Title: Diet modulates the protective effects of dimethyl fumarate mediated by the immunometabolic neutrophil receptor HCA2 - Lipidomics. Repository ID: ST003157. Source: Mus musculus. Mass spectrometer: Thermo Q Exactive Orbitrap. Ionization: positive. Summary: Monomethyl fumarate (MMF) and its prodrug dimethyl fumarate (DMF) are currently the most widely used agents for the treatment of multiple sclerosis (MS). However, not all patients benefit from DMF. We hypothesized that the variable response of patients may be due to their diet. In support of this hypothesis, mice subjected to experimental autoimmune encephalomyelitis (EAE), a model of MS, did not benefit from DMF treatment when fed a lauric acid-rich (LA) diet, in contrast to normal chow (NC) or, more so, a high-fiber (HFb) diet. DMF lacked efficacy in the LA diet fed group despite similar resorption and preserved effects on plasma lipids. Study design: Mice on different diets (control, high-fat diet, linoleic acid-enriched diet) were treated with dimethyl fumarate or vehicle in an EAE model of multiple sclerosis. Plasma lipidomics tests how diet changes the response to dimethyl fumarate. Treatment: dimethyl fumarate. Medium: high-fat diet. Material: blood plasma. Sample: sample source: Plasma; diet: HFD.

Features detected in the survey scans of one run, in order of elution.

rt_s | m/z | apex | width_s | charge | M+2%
505 | 1572.626 | 5.3e6 | 11 | - | -
505 | 2337.676 | 5.1e6 | 11 | - | -
505 | 1634.615 | 4.9e6 | 14 | 1 | 64
505 | 1987.898 | 4.7e6 | 11 | 1 | -
505 | 2388.670 | 4.6e6 | 14 | 1 | -
505 | 1573.122 | 4.6e6 | 11 | 1 | -
505 | 2026.397 | 4.3e6 | 14 | 1 | -
505 | 1584.622 | 4.1e6 | 14 | - | -
505 | 2036.886 | 3.9e6 | 11 | - | -
505 | 790.577 | 3.8e6 | 18 | 1 | -
505 | 685.561 | 3.7e6 | 11 | - | -
505 | 1623.114 | 3.4e6 | 18 | 2 | -
505 | 2027.908 | 3.3e6 | 14 | - | -
505 | 2429.681 | 3.1e6 | 11 | - | -
505 | 2015.911 | 3.1e6 | 11 | - | -
505 | 1232.329 | 3.0e6 | 21 | 2 | -
505 | 1531.619 | 2.9e6 | 11 | - | -
505 | 1459.119 | 2.8e6 | 14 | - | -
505 | 2020.891 | 2.0e6 | 14 | - | -
505 | 1974.401 | 1.9e6 | 21 | - | -
505 | 1429.123 | 1.6e6 | 14 | - | -
509 | 776.577 | 4.6e6 | 17 | 1 | -
509 | 1999.403 | 4.1e6 | 14 | 1 | 27
509 | 2454.678 | 3.5e6 | 14 | - | -
509 | 2050.395 | 2.9e6 | 17 | 2 | -
509 | 1180.837 | 2.8e6 | 14 | 2 | -
509 | 716.555 | 2.5e6 | 21 | 1 | -
509 | 2052.406 | 1.9e6 | 17 | - | -
509 | 2040.405 | 1.8e6 | 14 | - | -
509 | 1653.088 | 1.4e6 | 24 | - | -
513 | 1558.134 | 4.1e6 | 14 | - | -
513 | 1647.619 | 3.6e6 | 17 | 2 | -
513 | 1596.125 | 3.4e6 | 17 | 1 | -
513 | 1244.841 | 3.0e6 | 17 | 2 | -
517 | 599.502 | 8.3e6 | 14 | 1 | -
517 | 1686.144 | 5.3e6 | 10 | - | -
517 | 1702.094 | 1.1e6 | 30 | 1 | -
520 | 1560.094 | 2.9e6 | 10 | - | -
520 | 1632.114 | 1.5e6 | 24 | - | -
523 | 1520.208 | 8.8e6 | 14 | 1 | -
523 | 1586.612 | 6.3e6 | 24 | - | -
523 | 1655.108 | 3.3e6 | 14 | 1 | -
523 | 1989.900 | 2.0e6 | 38 | - | -
527 | 1966.400 | 9.4e6 | 14 | 2 | -
527 | 1575.620 | 9.2e6 | 14 | 2 | -
527 | 2367.668 | 8.7e6 | 20 | - | -
527 | 1977.389 | 5.8e6 | 10 | 2 | -
527 | 1606.101 | 5.1e6 | 14 | - | -
530 | 2357.184 | 7.5e6 | 14 | - | -
530 | 623.504 | 6.3e6 | 14 | - | -
530 | 1979.403 | 6.2e6 | 14 | 2 | -
530 | 2356.175 | 1.7e6 | 14 | - | -
534 | 2382.182 | 8.9e6 | 10 | - | -
534 | 2361.206 | 6.3e6 | 14 | - | -
534 | 1990.899 | 4.2e6 | 24 | - | -
534 | 575.502 | 3.5e6 | 14 | - | -
534 | 2380.682 | 2.6e6 | 24 | 2 | -
534 | 2307.678 | 2.2e6 | 24 | - | -
537 | 1550.134 | 9.6e6 | 17 | - | -
537 | 790.539 | 7.2e6 | 17 | 1 | -
541 | 1501.112 | 7.0e6 | 21 | - | -
541 | 601.517 | 4.3e6 | 31 | - | -
541 | 1490.110 | 3.0e6 | 24 | - | -
541 | 2332.685 | 2.5e6 | 28 | 1 | -
544 | 1908.410 | 8.8e6 | 11 | - | -
544 | 1908.910 | 7.2e6 | 14 | - | -
544 | 2321.175 | 4.1e6 | 24 | 2 | -
544 | 260.228 | 2.4e6 | 14 | - | -
548 | 2295.675 | 1.0e7 | 14 | 1 | -
548 | 2296.169 | 9.7e6 | 14 | 2 | -
548 | 379.027 | 6.5e6 | 14 | - | -
548 | 1527.112 | 5.7e6 | 27 | - | -
548 | 705.587 | 5.6e6 | 17 | 1 | -
548 | 379.277 | 5.5e6 | 14 | - | -
548 | 1919.397 | 5.1e6 | 14 | - | -
548 | 758.436 | 4.9e6 | 14 | - | -
548 | 1148.334 | 3.6e6 | 14 | - | -
548 | 1160.338 | 3.4e6 | 24 | - | -
548 | 2308.177 | 2.3e6 | 14 | 2 | -
551 | 1581.610 | 8.8e6 | 14 | 1 | -
551 | 1552.623 | 7.8e6 | 17 | 2 | -
551 | 1539.624 | 5.4e6 | 17 | 1 | 106
551 | 1929.891 | 5.4e6 | 14 | 2 | -
551 | 1933.915 | 4.6e6 | 21 | 1 | -
551 | 1948.896 | 3.7e6 | 17 | - | -
551 | 1173.846 | 3.3e6 | 24 | 2 | -
551 | 884.613 | 3.0e6 | 21 | - | -
551 | 796.521 | 2.9e6 | 24 | - | -
551 | 1942.398 | 2.9e6 | 21 | 2 | -
551 | 1562.108 | 2.9e6 | 27 | - | -
551 | 1563.624 | 2.3e6 | 17 | - | -
554 | 1551.619 | 1.0e7 | 14 | 2 | -
554 | 1583.110 | 9.5e6 | 24 | - | -
554 | 2326.710 | 7.4e6 | 14 | - | -
554 | 1172.337 | 7.2e6 | 13 | 2 | -
554 | 1934.429 | 5.0e6 | 21 | - | -
554 | 1968.407 | 4.9e6 | 13 | - | -
554 | 2338.690 | 4.5e6 | 13 | 1 | -
554 | 785.684 | 3.9e6 | 13 | - | -
554 | 2360.185 | 3.9e6 | 13 | - | -
554 | 2334.181 | 3.8e6 | 35 | 2 | -
554 | 1608.122 | 3.6e6 | 13 | - | -
554 | 1161.847 | 2.7e6 | 24 | - | -
558 | 1577.133 | 9.6e6 | 17 | 1 | 102
558 | 1590.645 | 8.2e6 | 10 | 2 | -
558 | 833.587 | 7.9e6 | 23 | - | -
558 | 2361.709 | 6.8e6 | 13 | 1 | -
558 | 1981.925 | 6.5e6 | 13 | 1 | -
558 | 1982.431 | 5.9e6 | 10 | - | -
558 | 2373.707 | 5.7e6 | 10 | - | -
558 | 1579.647 | 5.0e6 | 10 | - | -
558 | 2363.201 | 4.7e6 | 13 | - | -
558 | 1602.643 | 3.7e6 | 13 | 1 | -
558 | 2375.712 | 3.6e6 | 13 | - | -
558 | 1993.923 | 2.3e6 | 13 | 2 | -
558 | 2376.207 | 2.2e6 | 13 | - | -
558 | 1603.144 | 2.1e6 | 13 | 2 | -
561 | 860.616 | 8.0e6 | 13 | 1 | -
561 | 1185.344 | 5.6e6 | 13 | 2 | -
561 | 1198.853 | 5.2e6 | 13 | - | -
561 | 816.590 | 4.2e6 | 13 | - | -
561 | 651.532 | 3.2e6 | 24 | 1 | -
564 | 717.591 | 9.1e6 | 13 | 1 | -
564 | 1574.108 | 4.5e6 | 13 | - | -
564 | 846.597 | 2.9e6 | 13 | - | -
568 | 1535.174 | 7.2e6 | 14 | - | -
568 | 1559.173 | 6.9e6 | 10 | - | -
568 | 1614.144 | 6.4e6 | 20 | 1 | -
568 | 1533.152 | 5.0e6 | 25 | 1 | -
568 | 868.641 | 2.8e6 | 10 | - | -
571 | 1505.213 | 8.6e6 | 11 | - | -
571 | 575.503 | 8.1e6 | 14 | 1 | -
571 | 808.483 | 7.4e6 | 18 | - | -
571 | 1638.144 | 4.4e6 | 18 | 1 | -
571 | 751.602 | 3.7e6 | 18 | - | -
575 | 809.526 | 9.7e6 | 14 | - | -
575 | 1555.148 | 8.5e6 | 18 | 1 | -
575 | 2583.700 | 5.8e6 | 15 | 1 | -
575 | 2581.696 | 3.4e6 | 15 | - | -
575 | 1647.128 | 2.6e6 | 40 | - | -
575 | 869.553 | 1.9e6 | 15 | - | -
575 | 1633.121 | 1.7e6 | 24 | - | -
575 | 2481.728 | 7.8e5 | 15 | - | -
579 | 341.304 | 3.8e6 | 15 | - | -
579 | 1626.180 | 3.6e6 | 22 | - | -
579 | 1796.098 | 3.4e6 | 15 | 1 | 53
579 | 2528.722 | 1.9e6 | 22 | - | -
582 | 601.518 | 8.8e6 | 15 | 1 | -
582 | 1519.180 | 7.6e6 | 15 | 1 | -
582 | 1532.151 | 4.0e6 | 15 | - | -
582 | 1530.145 | 2.8e6 | 18 | 1 | -
586 | 692.558 | 5.9e6 | 14 | 1 | -
586 | 1664.150 | 3.7e6 | 14 | 1 | -
586 | 1743.138 | 2.0e6 | 14 | 1 | -
589 | 1630.181 | 9.9e6 | 14 | 1 | 60
589 | 788.556 | 6.4e6 | 23 | 1 | -
589 | 774.544 | 2.9e6 | 14 | - | -
589 | 1683.140 | 2.7e6 | 25 | 1 | 66
589 | 1627.150 | 2.4e6 | 10 | - | -
589 | 716.558 | 2.3e6 | 20 | - | -
589 | 1659.139 | 2.1e6 | 37 | 1 | -
589 | 872.554 | 9.6e5 | 16 | - | -
589 | 898.551 | 9.4e5 | 19 | - | -
589 | 822.538 | 8.0e5 | 34 | - | -
593 | 863.563 | 5.2e6 | 16 | 1 | -
593 | 824.606 | 4.9e6 | 16 | - | -
593 | 885.546 | 4.5e6 | 12 | - | -
593 | 886.553 | 4.3e6 | 16 | - | -
593 | 845.588 | 1.8e6 | 12 | 1 | -
593 | 907.529 | 1.3e6 | 12 | - | -
593 | 897.605 | 1.2e6 | 12 | - | -
596 | 780.552 | 8.6e6 | 26 | 1 | -
596 | 1447.030 | 2.8e6 | 12 | 1 | 51
596 | 874.556 | 1.8e6 | 40 | 1 | -
596 | 812.543 | 1.6e6 | 15 | - | -
596 | 814.571 | 1.2e6 | 19 | 1 | -
599 | 625.519 | 1.0e7 | 15 | 1 | -
599 | 570.547 | 7.6e6 | 12 | 1 | -
599 | 701.409 | 4.4e6 | 12 | - | -
599 | 1469.013 | 4.1e6 | 12 | 1 | 76
599 | 439.203 | 4.0e6 | 9 | - | -
599 | 804.553 | 3.3e6 | 33 | 1 | -
599 | 844.621 | 3.1e6 | 15 | 1 | -
599 | 1496.030 | 2.5e6 | 15 | 1 | -
599 | 1438.042 | 1.7e6 | 12 | - | -
599 | 1483.019 | 1.7e6 | 12 | - | -
599 | 1442.999 | 1.6e6 | 12 | 1 | -
599 | 828.550 | 8.4e5 | 12 | - | -
602 | 1453.018 | 5.5e6 | 12 | - | -
602 | 609.524 | 1.8e6 | 9 | - | -
602 | 740.558 | 1.1e6 | 23 | - | -
605 | 764.557 | 6.9e6 | 17 | 1 | -
605 | 886.631 | 6.6e6 | 16 | 1 | 21
605 | 651.535 | 3.2e6 | 20 | 1 | -
605 | 1457.011 | 2.9e6 | 12 | 1 | -
605 | 1435.033 | 2.9e6 | 9 | - | -
605 | 682.539 | 2.0e6 | 13 | - | -
605 | 1527.160 | 1.8e6 | 13 | - | -
608 | 792.554 | 9.9e6 | 14 | 1 | -
608 | 1566.187 | 9.3e6 | 14 | - | -
608 | 1540.173 | 8.0e6 | 14 | 1 | -
608 | 1562.195 | 7.5e6 | 14 | 1 | -
608 | 1552.170 | 5.5e6 | 23 | 1 | -
608 | 1536.179 | 5.2e6 | 14 | 1 | -
608 | 1600.165 | 4.2e6 | 14 | 1 | -
608 | 862.556 | 3.7e6 | 17 | - | -
608 | 1577.165 | 3.2e6 | 20 | - | -
608 | 1586.167 | 3.0e6 | 14 | - | -
608 | 1561.141 | 2.5e6 | 18 | - | -
608 | 768.650 | 1.8e6 | 14 | - | -
608 | 1197.869 | 1.4e6 | 14 | - | -
608 | 1599.142 | 1.2e6 | 19 | - | -
608 | 1595.660 | 1.2e6 | 17 | - | -
612 | 1534.120 | 4.3e6 | 17 | 1 | -
612 | 900.570 | 4.2e6 | 18 | 1 | -
612 | 820.579 | 3.8e6 | 33 | - | -
612 | 1627.184 | 3.3e6 | 21 | - | -
612 | 1614.163 | 2.1e6 | 25 | 1 | -
612 | 1615.669 | 1.9e6 | 11 | - | -
612 | 1217.376 | 1.1e6 | 17 | - | -
612 | 1588.664 | 8.5e5 | 17 | - | -
616 | 1632.202 | 2.3e6 | 17 | - | -
616 | 1634.185 | 1.6e6 | 17 | - | -
616 | 1647.678 | 1.4e6 | 14 | - | -
616 | 1622.675 | 1.0e6 | 14 | - | -
619 | 750.543 | 6.8e6 | 18 | 1 | 16
619 | 1602.178 | 6.6e6 | 24 | 1 | -
619 | 924.570 | 6.3e6 | 21 | - | -
619 | 1666.175 | 6.1e6 | 21 | - | -
619 | 1643.177 | 3.6e6 | 21 | - | -
619 | 1650.170 | 2.6e6 | 28 | 1 | -
622 | 833.653 | 7.7e6 | 17 | - | -
622 | 835.686 | 4.6e6 | 14 | - | -
622 | 835.537 | 4.2e6 | 14 | - | -
622 | 906.605 | 4.0e6 | 18 | 1 | -
622 | 1565.205 | 3.9e6 | 10 | - | -
622 | 1640.161 | 3.6e6 | 14 | 1 | -
622 | 1629.670 | 3.0e6 | 10 | - | -
622 | 1641.669 | 2.8e6 | 14 | 2 | -
622 | 1223.363 | 2.4e6 | 10 | 2 | -
622 | 1624.156 | 2.3e6 | 24 | 1 | -
622 | 1590.649 | 1.8e6 | 32 | - | -
626 | 1616.158 | 1.0e7 | 14 | 1 | 77
626 | 653.550 | 4.6e6 | 14 | - | -
626 | 1528.164 | 4.3e6 | 14 | 1 | -
626 | 1454.869 | 2.8e6 | 15 | - | -
626 | 1662.152 | 1.6e6 | 24 | - | -
626 | 1604.660 | 1.4e6 | 22 | - | -
630 | 1504.167 | 7.5e6 | 15 | 1 | -
630 | 1586.134 | 7.3e6 | 18 | 1 | 60
630 | 1530.174 | 5.6e6 | 18 | - | -
630 | 1554.180 | 4.5e6 | 18 | 1 | -
630 | 844.584 | 4.2e6 | 15 | - | -
630 | 1567.142 | 4.1e6 | 15 | - | -
630 | 850.552 | 3.8e6 | 27 | 1 | -
630 | 1610.127 | 3.0e6 | 14 | - | -
630 | 1530.644 | 2.8e6 | 14 | - | -
630 | 1579.652 | 2.6e6 | 15 | - | -
630 | 1581.196 | 2.1e6 | 21 | - | -
633 | 760.698 | 5.7e6 | 13 | - | -
633 | 1582.179 | 5.6e6 | 21 | 1 | 67
633 | 1948.445 | 4.8e6 | 17 | 2 | -
633 | 1959.940 | 3.4e6 | 17 | - | -
633 | 1956.926 | 3.3e6 | 14 | - | -
633 | 798.544 | 3.1e6 | 17 | - | -
633 | 1429.859 | 1.7e6 | 13 | - | -
637 | 1162.357 | 9.5e6 | 13 | 2 | -
637 | 1911.441 | 9.2e6 | 13 | - | -
637 | 2279.740 | 8.5e6 | 13 | - | -
637 | 1921.932 | 7.5e6 | 13 | 2 | -
637 | 1151.867 | 7.4e6 | 13 | - | -
637 | 1544.656 | 4.8e6 | 13 | 2 | -
637 | 848.617 | 3.7e6 | 13 | - | -
637 | 772.077 | 2.4e6 | 13 | - | -
637 | 1649.151 | 2.2e6 | 21 | - | -
637 | 2338.225 | 1.2e6 | 14 | - | -
640 | 1935.441 | 8.3e6 | 13 | 2 | -
640 | 1555.656 | 7.5e6 | 9 | - | -
640 | 2327.731 | 5.5e6 | 13 | 1 | -
640 | 1925.450 | 5.1e6 | 13 | 1 | -
640 | 2328.236 | 4.4e6 | 13 | 2 | -
640 | 1175.864 | 4.1e6 | 9 | - | -
640 | 1558.180 | 3.8e6 | 13 | 1 | -
640 | 1164.363 | 3.0e6 | 13 | - | -
640 | 2318.242 | 2.2e6 | 13 | - | -
640 | 1938.457 | 2.1e6 | 13 | - | -
640 | 1611.136 | 1.7e6 | 21 | - | -
643 | 1480.887 | 6.2e6 | 13 | 1 | -
647 | 2013.490 | 8.4e6 | 14 | - | -
647 | 2416.774 | 8.4e6 | 14 | 1 | -
647 | 2416.262 | 6.5e6 | 14 | 1 | 98
647 | 2407.793 | 6.1e6 | 14 | - | -
647 | 1999.974 | 5.4e6 | 11 | 2 | -
647 | 1613.153 | 2.3e6 | 27 | - | -
650 | 757.625 | 6.4e6 | 17 | - | -
650 | 1604.202 | 5.5e6 | 17 | - | -
650 | 2836.089 | 5.2e6 | 14 | - | -
650 | 812.686 | 4.9e6 | 17 | - | -
650 | 1602.145 | 4.3e6 | 14 | - | -
650 | 792.559 | 4.0e6 | 14 | - | -
650 | 2014.991 | 4.0e6 | 14 | 1 | -
650 | 2433.791 | 3.9e6 | 14 | - | -
650 | 2847.576 | 3.5e6 | 14 | - | -
650 | 1620.682 | 2.7e6 | 16 | - | -
650 | 2439.782 | 2.6e6 | 14 | 2 | -
650 | 405.042 | 2.6e6 | 14 | - | -
650 | 405.293 | 2.5e6 | 14 | - | -
650 | 2450.269 | 2.4e6 | 14 | - | -
654 | 2427.264 | 4.9e6 | 16 | 2 | -
654 | 2858.568 | 4.6e6 | 14 | 1 | -
654 | 2859.072 | 3.7e6 | 14 | - | -
654 | 2044.462 | 3.1e6 | 14 | 1 | -
654 | 2457.774 | 2.1e6 | 14 | - | -
654 | 2445.287 | 2.0e6 | 14 | - | -
657 | 1226.887 | 9.4e6 | 20 | - | -
657 | 2046.971 | 8.9e6 | 10 | 2 | -
657 | 1227.393 | 6.4e6 | 17 | - | -
657 | 2022.465 | 3.5e6 | 20 | 2 | -
657 | 2044.968 | 2.8e6 | 17 | - | -
657 | 2465.767 | 2.6e6 | 14 | 1 | -
657 | 821.589 | 2.6e6 | 14 | 2 | -
660 | 796.617 | 6.3e6 | 29 | 1 | -
660 | 2035.468 | 5.1e6 | 16 | - | -
660 | 1619.684 | 4.5e6 | 9 | - | -
663 | 2395.284 | 8.0e6 | 24 | - | -
663 | 634.540 | 7.8e6 | 11 | 1 | -
663 | 2404.272 | 6.6e6 | 12 | 2 | -
663 | 2011.474 | 5.7e6 | 12 | - | -
663 | 748.588 | 5.4e6 | 17 | - | -
663 | 1606.678 | 5.4e6 | 28 | 2 | -
663 | 617.514 | 4.5e6 | 11 | - | -
663 | 1608.190 | 3.9e6 | 17 | - | -
663 | 629.551 | 3.8e6 | 11 | - | -
663 | 1998.976 | 3.7e6 | 20 | 2 | -
663 | 1214.384 | 3.3e6 | 23 | - | -
666 | 2775.576 | 5.8e6 | 17 | - | -
666 | 599.504 | 5.1e6 | 11 | - | -
666 | 2787.575 | 3.0e6 | 13 | - | -
666 | 1676.178 | 1.9e6 | 23 | - | -
669 | 2763.578 | 7.4e6 | 13 | 1 | 34
669 | 1571.981 | 6.9e6 | 13 | 1 | -
669 | 1572.409 | 6.1e6 | 13 | 1 | -
669 | 2751.588 | 5.8e6 | 11 | 1 | -
669 | 2361.809 | 3.7e6 | 10 | - | -
669 | 2751.078 | 3.5e6 | 11 | 1 | -
669 | 393.293 | 3.2e6 | 13 | - | -
669 | 393.043 | 2.8e6 | 17 | 2 | -
669 | 2643.631 | 1.7e6 | 13 | - | -
669 | 269.847 | 1.4e6 | 13 | - | -
669 | 2628.972 | 1.4e6 | 11 | - | -
669 | 263.362 | 1.2e6 | 10 | - | -
669 | 269.918 | 1.2e6 | 13 | - | -
671 | 1975.979 | 8.6e6 | 17 | 2 | -
671 | 2774.066 | 8.4e6 | 17 | 1 | 41
671 | 2763.080 | 6.3e6 | 13 | 1 | 57
671 | 787.485 | 3.6e6 | 20 | - | -
671 | 786.846 | 3.4e6 | 23 | 3 | -
671 | 2377.752 | 2.6e6 | 17 | 1 | -
671 | 2377.265 | 2.5e6 | 13 | 1 | 98
671 | 2642.964 | 2.4e6 | 11 | - | -
671 | 2389.763 | 2.2e6 | 20 | - | -
671 | 1984.470 | 2.1e6 | 11 | 1 | -
671 | 262.085 | 1.9e6 | 13 | - | -
671 | 2368.266 | 1.7e6 | 17 | 2 | -
673 | 1583.186 | 8.9e6 | 20 | 2 | -
673 | 1190.393 | 7.3e6 | 20 | 2 | -
673 | 2773.567 | 6.3e6 | 17 | - | -
673 | 1599.648 | 3.8e6 | 9 | - | -
673 | 797.593 | 3.6e6 | 26 | 2 | -
673 | 2776.569 | 2.9e6 | 17 | - | -
673 | 264.527 | 2.1e6 | 13 | - | -
673 | 264.583 | 1.8e6 | 11 | - | -
673 | 1531.148 | 1.7e6 | 17 | - | -
673 | 2636.987 | 1.4e6 | 13 | - | -
676 | 1986.968 | 9.4e6 | 20 | 2 | -
676 | 819.606 | 6.4e6 | 31 | - | -
676 | 2361.283 | 3.4e6 | 14 | - | -
676 | 2415.760 | 2.3e6 | 12 | - | -
676 | 1560.195 | 2.1e6 | 15 | 1 | -
676 | 1605.202 | 2.0e6 | 9 | - | -
676 | 653.547 | 1.7e6 | 12 | - | -
676 | 1974.469 | 1.4e6 | 20 | - | -
676 | 2367.775 | 1.4e6 | 17 | - | -
680 | 1577.127 | 8.9e6 | 13 | 1 | 28
680 | 1586.155 | 5.2e6 | 9 | - | -
680 | 1586.661 | 3.3e6 | 9 | - | -
680 | 1607.678 | 2.9e6 | 12 | 1 | -
680 | 2021.473 | 2.8e6 | 12 | 2 | -
680 | 2023.469 | 2.1e6 | 12 | - | -
680 | 1598.658 | 1.6e6 | 13 | - | -
683 | 1619.178 | 5.6e6 | 22 | - | -
683 | 1662.163 | 4.7e6 | 16 | 1 | 49
683 | 1235.377 | 2.6e6 | 12 | 2 | -
683 | 684.559 | 2.3e6 | 10 | 1 | -
683 | 1213.377 | 2.3e6 | 16 | 2 | -
683 | 605.551 | 2.3e6 | 12 | 1 | -
683 | 637.554 | 1.8e6 | 16 | - | -
683 | 1628.171 | 1.7e6 | 13 | 2 | -
683 | 1630.657 | 1.5e6 | 10 | 1 | -
683 | 1475.107 | 1.4e6 | 12 | 1 | -
